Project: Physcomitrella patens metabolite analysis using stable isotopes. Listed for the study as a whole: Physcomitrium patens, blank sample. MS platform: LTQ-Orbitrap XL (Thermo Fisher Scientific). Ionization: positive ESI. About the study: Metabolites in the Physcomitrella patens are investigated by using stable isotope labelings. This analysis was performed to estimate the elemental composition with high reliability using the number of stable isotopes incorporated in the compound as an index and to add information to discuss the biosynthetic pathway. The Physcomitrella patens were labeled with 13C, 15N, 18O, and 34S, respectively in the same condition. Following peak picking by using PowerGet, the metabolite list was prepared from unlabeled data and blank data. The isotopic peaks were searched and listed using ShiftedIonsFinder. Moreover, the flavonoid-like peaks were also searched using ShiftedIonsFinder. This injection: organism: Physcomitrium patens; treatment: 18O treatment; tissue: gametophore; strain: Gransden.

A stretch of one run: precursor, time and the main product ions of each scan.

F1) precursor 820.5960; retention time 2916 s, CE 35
msms = [(641.4546, 9999), (337.3417, 3047), (623.6076, 1431), (785.3831, 712), (361.3063, 449), (549.4575, 328)]

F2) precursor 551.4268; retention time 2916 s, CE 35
msms = [(533.4158, 9999), (495.3691, 4004), (429.5164, 3964), (411.3909, 2986), (359.3835, 1763), (459.2958, 1743), (345.2534, 1726), (265.2750, 1511), (309.1848, 1511), (263.2633, 1510), (439.4168, 1451), (413.3016, 1424), (399.3519, 1350), (453.3732, 1318), (283.2403, 1197), (331.1763, 1154), (477.3820, 1093), (451.3398, 1091)]

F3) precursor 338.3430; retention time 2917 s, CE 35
msms = [(321.3607, 9999), (303.3506, 7543), (320.7578, 1272), (268.3156, 825), (240.2875, 758), (149.1949, 705), (212.2101, 669), (163.1772, 608), (135.1739, 462), (184.2017, 415), (191.2197, 361), (205.2389, 353), (123.1174, 348), (170.2081, 348), (109.0653, 339)]

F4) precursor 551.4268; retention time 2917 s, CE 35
msms = [(534.5910, 9999), (496.4128, 3047), (454.4630, 1545), (412.3661, 1515), (429.3851, 1496), (430.3998, 1409), (333.3394, 1402), (289.3156, 1391), (533.9097, 1363), (397.3843, 1168), (251.2534, 1147), (370.3121, 1108), (261.2839, 1095), (416.3668, 1091), (510.5887, 1078), (196.9647, 1034), (398.2509, 1031), (223.1836, 1010)]

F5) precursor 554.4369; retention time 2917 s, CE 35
msms = [(536.5652, 9999), (535.9518, 9296), (432.3692, 2727), (413.3785, 2063), (498.5069, 2053), (431.3327, 1970), (399.7422, 1957), (497.4889, 1837), (370.7996, 1496), (176.1873, 1431), (414.4459, 1402), (348.3560, 1380), (361.3908, 1294), (324.3416, 1250), (387.4747, 1246), (460.3187, 1159), (496.4560, 1145), (484.4189, 1138)]

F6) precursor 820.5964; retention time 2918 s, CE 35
msms = [(641.4117, 9999), (337.2792, 3408), (623.5615, 1780), (785.4705, 708), (361.3714, 375), (287.2782, 353), (549.5609, 323)]

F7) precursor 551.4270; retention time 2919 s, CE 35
msms = [(533.5005, 9999), (495.3792, 6518), (429.4313, 4814), (345.4042, 2893), (411.3923, 2749), (359.3051, 2502), (223.2620, 2070), (197.2314, 1946), (397.3251, 1931), (283.2379, 1564), (333.3431, 1531), (373.3081, 1476), (209.2576, 1450), (493.4146, 1424), (175.2014, 1413), (221.1438, 1356), (453.3934, 1319), (289.3204, 1301)]

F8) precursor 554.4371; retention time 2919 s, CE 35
msms = [(536.4328, 9999), (498.5395, 2079), (535.5834, 2038), (414.3956, 1975), (399.3677, 1675), (431.3832, 1647), (432.4132, 1605), (497.4041, 1328), (347.2333, 1247), (413.4681, 1224), (346.3240, 1149), (400.4328, 1146), (225.1426, 1098), (454.4060, 1070), (480.4475, 1061), (456.5024, 1032), (430.2943, 997), (267.3183, 994)]

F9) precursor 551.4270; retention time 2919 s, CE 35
msms = [(534.4247, 9999), (496.5651, 3601), (430.5244, 3486), (398.2324, 2881), (399.4344, 1734), (412.5019, 1617), (454.4744, 1545), (346.2684, 1532), (452.2854, 1459), (195.2205, 1395), (374.3113, 1249), (494.5443, 1213), (428.5096, 1163), (442.3746, 1149), (223.2696, 1140), (240.2421, 1122), (357.3508, 1106), (440.4485, 1038)]

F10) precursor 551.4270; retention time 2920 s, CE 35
msms = [(535.5204, 9999), (497.4920, 2568), (431.2471, 1509), (266.3098, 1415), (412.3575, 1334), (430.3928, 1332), (455.2895, 1192), (479.3887, 1139), (346.4197, 1134), (276.2519, 1096), (210.2481, 1004), (534.4263, 953), (483.2938, 927), (413.4218, 923), (460.4402, 909), (279.3167, 881), (416.7885, 852), (398.3241, 848)]

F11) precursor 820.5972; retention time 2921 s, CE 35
msms = [(641.4191, 9999), (337.4121, 3247), (623.4607, 1867), (785.4508, 702), (361.3702, 425), (287.3182, 369), (549.5034, 336)]

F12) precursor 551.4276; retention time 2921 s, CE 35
msms = [(533.5296, 9999), (429.3984, 3008), (495.3412, 2600), (397.2865, 2573), (345.3060, 2008), (459.4860, 1681), (411.3574, 1517), (223.1115, 1472), (427.4254, 1463), (283.1530, 1315), (373.3503, 1257), (398.4323, 1242), (467.2344, 1236), (355.4131, 1122), (457.4163, 1096), (321.3480, 1042), (399.3839, 987), (453.3710, 973)]

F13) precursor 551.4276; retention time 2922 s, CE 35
msms = [(534.4363, 9999), (430.3820, 2484), (496.5399, 1993), (412.3751, 1730), (452.4351, 1382), (398.4466, 1172), (510.5784, 1123), (401.8167, 1001), (249.2227, 976), (537.2908, 969), (374.3275, 952), (411.3451, 915), (223.1514, 831), (253.2886, 825), (350.3292, 815), (458.4271, 813), (397.4675, 780), (429.4341, 759)]

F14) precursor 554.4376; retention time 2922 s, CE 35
msms = [(536.5042, 9999), (535.5880, 3703), (498.4276, 2289), (431.3286, 1532), (413.4620, 1351), (347.3172, 1324), (432.4138, 1317), (399.3527, 1296), (348.3565, 1238), (175.1647, 1235), (398.3951, 1216), (414.4188, 1159), (497.4913, 1113), (210.1498, 1028), (430.3503, 997), (362.3186, 991), (361.2615, 985), (400.4095, 958)]

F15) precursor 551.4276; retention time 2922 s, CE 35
msms = [(535.5668, 9999), (496.8389, 1427), (534.6379, 1391), (497.5190, 1328), (334.3666, 1317), (430.4941, 1302), (431.4214, 1093), (346.3903, 1058), (445.2817, 1030), (412.3743, 877), (399.3629, 872), (453.4901, 851), (443.5286, 846), (283.3170, 828), (209.1761, 816), (278.2634, 812), (400.4449, 809), (258.2540, 785)]

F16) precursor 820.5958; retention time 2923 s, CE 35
msms = [(641.3895, 9999), (337.3333, 3364), (623.4494, 1848), (785.2862, 833), (361.3953, 513), (287.2978, 372), (549.4825, 367)]

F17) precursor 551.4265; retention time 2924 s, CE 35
msms = [(533.4420, 9999), (495.3448, 3198), (411.2223, 2944), (429.3060, 2807), (345.3390, 2474), (397.3465, 1933), (267.2557, 1878), (459.4661, 1822), (398.3676, 1750), (283.3372, 1511), (277.2120, 1490), (361.4066, 1463), (223.1574, 1405), (385.3378, 1374), (399.4233, 1374), (359.3185, 1359), (415.4792, 1337), (343.4222, 1278)]

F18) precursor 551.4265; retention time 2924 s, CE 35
msms = [(534.3791, 9999), (412.1418, 1935), (496.4237, 1720), (346.0462, 1559), (429.3394, 1180), (430.3135, 1039), (376.3242, 1011), (454.4178, 950), (460.5428, 845), (440.3746, 843), (318.2646, 729), (267.2401, 723), (184.2165, 664), (400.2950, 615), (537.5490, 579), (338.2221, 566), (292.2908, 557), (290.3417, 549)]

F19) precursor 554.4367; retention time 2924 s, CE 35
msms = [(536.5312, 9999), (535.3898, 3571), (498.3881, 3195), (431.3574, 2295), (432.3682, 1941), (414.2385, 1722), (497.3488, 1642), (430.2359, 1409), (347.3235, 1251), (496.4747, 1230), (413.4012, 1211), (401.4184, 1156), (400.4399, 1155), (334.3759, 1014), (362.4420, 987), (361.4235, 935), (209.1887, 933), (399.3218, 914)]

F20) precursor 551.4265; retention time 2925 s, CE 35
msms = [(535.4291, 9999), (497.4304, 2204), (346.3339, 1599), (479.3130, 1514), (399.3995, 1423), (360.4017, 1263), (400.2842, 1222), (430.4347, 1211), (461.2933, 1164), (496.7460, 1099), (453.4065, 1095), (212.2208, 1049), (538.4733, 1014), (237.2501, 973), (197.0801, 948), (455.4382, 915), (201.2514, 904), (405.4965, 900)]

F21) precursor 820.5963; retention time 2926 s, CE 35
msms = [(641.4551, 9999), (337.3078, 3200), (623.5043, 1916), (785.3538, 834), (361.3560, 519), (287.3549, 347), (549.4979, 340)]

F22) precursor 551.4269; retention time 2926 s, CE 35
msms = [(533.4429, 9999), (411.3362, 3330), (495.4602, 3156), (429.4320, 2761), (397.3978, 1982), (197.1884, 1957), (345.3843, 1813), (263.3223, 1555), (333.2728, 1359), (283.1553, 1216), (293.2743, 1136), (399.4125, 1075), (427.3711, 1070), (281.2978, 1026), (459.4861, 1011), (443.4068, 1009), (341.2733, 1000), (237.2312, 992)]

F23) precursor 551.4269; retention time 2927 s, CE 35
msms = [(534.4414, 9999), (430.3880, 2323), (184.1648, 1819), (496.4462, 1622), (429.3357, 1415), (398.3505, 1023), (412.3942, 964), (356.3068, 839), (375.1987, 839), (348.4283, 824), (292.1703, 793), (458.5389, 792), (493.9604, 762), (346.3106, 759), (401.2858, 707), (210.2218, 682), (362.4273, 668), (471.5425, 665)]

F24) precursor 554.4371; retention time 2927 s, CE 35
msms = [(536.5770, 9999), (535.6243, 4196), (498.4819, 3130), (413.4862, 2247), (431.3156, 2015), (361.3495, 1783), (347.2172, 1749), (432.2843, 1731), (399.3025, 1698), (400.3061, 1467), (430.4628, 1444), (360.2820, 1322), (469.5447, 1293), (348.3327, 1257), (497.4061, 1144), (265.2646, 1105), (470.5224, 1088), (266.3246, 1066)]

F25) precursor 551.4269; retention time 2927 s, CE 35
msms = [(535.4582, 9999), (497.4889, 2395), (431.4822, 2055), (496.8119, 1280), (348.3481, 1141), (453.3301, 1092), (347.2790, 987), (361.3279, 959), (377.4319, 951), (184.1325, 903), (430.4520, 902), (176.1930, 890), (455.4324, 878), (398.2912, 827), (412.5004, 731), (441.3090, 711), (413.4297, 710), (346.3747, 708)]

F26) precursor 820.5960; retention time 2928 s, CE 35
msms = [(641.4407, 9999), (337.3221, 3086), (623.4949, 1842), (785.3682, 829), (361.3854, 446), (549.4136, 321), (287.2860, 301)]

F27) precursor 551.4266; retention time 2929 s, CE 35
msms = [(533.5065, 9999), (495.2412, 3794), (429.4672, 3169), (411.2212, 2326), (359.4232, 1810), (345.3544, 1583), (283.2725, 1516), (397.2625, 1495), (225.1206, 1484), (439.4089, 1460), (211.0869, 1390), (459.3973, 1339), (331.2655, 1283), (453.3960, 1222), (399.4838, 1194), (477.4478, 1186), (223.2544, 1180), (457.4176, 1150)]

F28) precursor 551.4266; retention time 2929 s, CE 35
msms = [(534.4118, 9999), (184.1756, 1693), (496.4370, 1420), (430.4268, 1296), (346.3466, 747), (399.3453, 688), (460.4171, 675), (440.0079, 544), (482.2827, 542), (412.4077, 540), (300.3561, 525), (360.4097, 506), (444.2382, 487), (320.9604, 458), (334.3105, 448), (411.4355, 430), (224.2019, 420), (345.3295, 412)]

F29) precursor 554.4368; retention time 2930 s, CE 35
msms = [(536.4778, 9999), (535.4421, 2512), (498.4693, 1987), (400.3610, 1764), (431.3609, 1731), (497.5820, 1669), (413.4460, 1478), (347.3729, 1272), (432.4898, 1256), (484.4965, 1160), (454.4017, 1118), (348.3663, 1115), (456.4909, 1075), (399.2746, 989), (414.4365, 986), (277.1958, 948), (430.3457, 922), (371.0944, 917)]

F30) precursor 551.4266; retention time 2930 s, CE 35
msms = [(535.4594, 9999), (497.3428, 2248), (431.4435, 1451), (413.3733, 1367), (399.4606, 1261), (346.3295, 1244), (469.4567, 1079), (415.4125, 962), (430.4410, 916), (453.4988, 915), (266.3052, 900), (534.8194, 895), (175.1716, 864), (511.4577, 853), (318.2000, 840), (184.1880, 827), (387.3371, 758), (239.8828, 740)]
